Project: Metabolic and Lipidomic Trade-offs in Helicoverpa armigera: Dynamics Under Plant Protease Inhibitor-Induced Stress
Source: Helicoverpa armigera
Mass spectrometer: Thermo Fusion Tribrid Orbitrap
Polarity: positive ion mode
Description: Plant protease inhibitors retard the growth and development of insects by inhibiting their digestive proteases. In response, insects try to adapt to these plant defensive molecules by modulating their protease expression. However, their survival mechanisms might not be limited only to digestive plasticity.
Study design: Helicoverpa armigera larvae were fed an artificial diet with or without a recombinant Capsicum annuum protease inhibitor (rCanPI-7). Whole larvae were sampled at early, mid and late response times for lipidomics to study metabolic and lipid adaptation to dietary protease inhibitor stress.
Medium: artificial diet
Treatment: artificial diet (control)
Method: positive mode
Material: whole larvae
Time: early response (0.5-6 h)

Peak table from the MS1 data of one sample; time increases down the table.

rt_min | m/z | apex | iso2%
0.64 | 302.148 | 8.6e4 | -
0.64 | 391.037 | 8.1e4 | -
0.64 | 261.143 | 7.9e4 | -
0.64 | 375.127 | 7.9e4 | -
0.64 | 273.073 | 7.9e4 | -
0.64 | 316.184 | 6.4e4 | -
0.64 | 382.188 | 6.3e4 | -
0.64 | 493.201 | 6.3e4 | -
0.64 | 540.336 | 6.2e4 | -
0.64 | 320.158 | 6.1e4 | -
0.64 | 399.125 | 6.0e4 | -
0.64 | 256.174 | 5.9e4 | -
0.64 | 449.175 | 5.6e4 | -
0.64 | 629.311 | 5.5e4 | -
0.64 | 523.252 | 5.3e4 | -
0.64 | 616.165 | 4.8e4 | -
0.64 | 303.084 | 4.8e4 | -
0.64 | 302.205 | 4.6e4 | -
0.64 | 291.082 | 4.5e4 | -
0.64 | 265.153 | 4.5e4 | -
0.68 | 281.105 | 5.2e5 | -
0.68 | 281.007 | 2.6e5 | -
0.68 | 283.049 | 1.8e5 | -
0.68 | 265.033 | 1.5e5 | -
0.68 | 260.195 | 1.1e5 | -
0.68 | 407.011 | 8.1e4 | -
0.68 | 301.093 | 7.9e4 | -
0.68 | 279.168 | 7.8e4 | -
0.68 | 298.095 | 7.0e4 | -
0.68 | 483.073 | 6.5e4 | -
0.68 | 342.236 | 5.6e4 | -
0.68 | 497.259 | 5.0e4 | -
0.68 | 413.083 | 4.7e4 | -
0.71 | 387.139 | 5.9e5 | -
0.71 | 274.068 | 3.1e5 | -
0.71 | 570.337 | 2.5e5 | -
0.71 | 349.160 | 2.1e5 | -
0.71 | 305.134 | 2.0e5 | -
0.71 | 479.249 | 1.8e5 | -
0.71 | 312.190 | 1.8e5 | -
0.71 | 366.210 | 1.2e5 | -
0.71 | 267.178 | 1.1e5 | -
0.71 | 288.201 | 1.1e5 | -
0.71 | 608.293 | 1.0e5 | -
0.71 | 299.253 | 9.9e4 | -
0.71 | 369.211 | 8.6e4 | -
0.71 | 417.329 | 7.6e4 | -
0.71 | 672.436 | 7.6e4 | -
0.71 | 342.200 | 7.5e4 | -
0.71 | 267.205 | 6.9e4 | -
0.71 | 376.221 | 6.9e4 | -
0.71 | 274.211 | 6.5e4 | -
0.71 | 584.316 | 6.2e4 | -
0.71 | 480.137 | 5.9e4 | -
0.71 | 313.066 | 5.5e4 | -
0.71 | 283.092 | 5.3e4 | -
0.71 | 371.165 | 5.1e4 | -
0.71 | 484.298 | 5.1e4 | -
0.71 | 306.211 | 5.0e4 | -
0.71 | 439.288 | 4.9e4 | -
0.71 | 516.336 | 4.6e4 | -
0.71 | 267.125 | 4.5e4 | -
0.74 | 383.180 | 4.9e5 | -
0.74 | 328.230 | 2.5e5 | -
0.74 | 311.123 | 2.5e5 | -
0.74 | 345.129 | 2.0e5 | -
0.74 | 300.191 | 1.9e5 | -
0.74 | 473.176 | 1.6e5 | -
0.74 | 566.305 | 1.5e5 | 98
0.74 | 606.277 | 1.4e5 | -
0.74 | 258.094 | 1.4e5 | -
0.74 | 531.253 | 1.3e5 | -
0.74 | 459.303 | 1.2e5 | -
0.74 | 309.108 | 1.1e5 | -
0.74 | 339.118 | 1.1e5 | -
0.74 | 329.134 | 1.0e5 | -
0.74 | 285.074 | 9.9e4 | -
0.74 | 311.204 | 9.5e4 | -
0.74 | 351.200 | 8.0e4 | -
0.74 | 357.128 | 8.0e4 | -
0.74 | 604.260 | 7.9e4 | -
0.74 | 295.092 | 7.9e4 | -
0.74 | 399.319 | 7.3e4 | -
0.74 | 359.144 | 7.3e4 | -
0.74 | 496.300 | 7.1e4 | -
0.74 | 353.134 | 7.0e4 | -
0.74 | 306.262 | 6.5e4 | -
0.74 | 301.103 | 6.4e4 | -
0.74 | 369.128 | 6.3e4 | -
0.74 | 281.220 | 6.1e4 | -
0.74 | 327.118 | 6.1e4 | -
0.74 | 322.185 | 5.9e4 | -
0.74 | 413.154 | 5.9e4 | -
0.74 | 415.170 | 5.9e4 | -
0.74 | 299.123 | 5.6e4 | -
0.74 | 471.278 | 5.3e4 | -
0.74 | 459.232 | 4.9e4 | -
0.74 | 421.266 | 4.8e4 | -
0.74 | 401.118 | 4.7e4 | -
0.74 | 357.165 | 4.6e4 | -
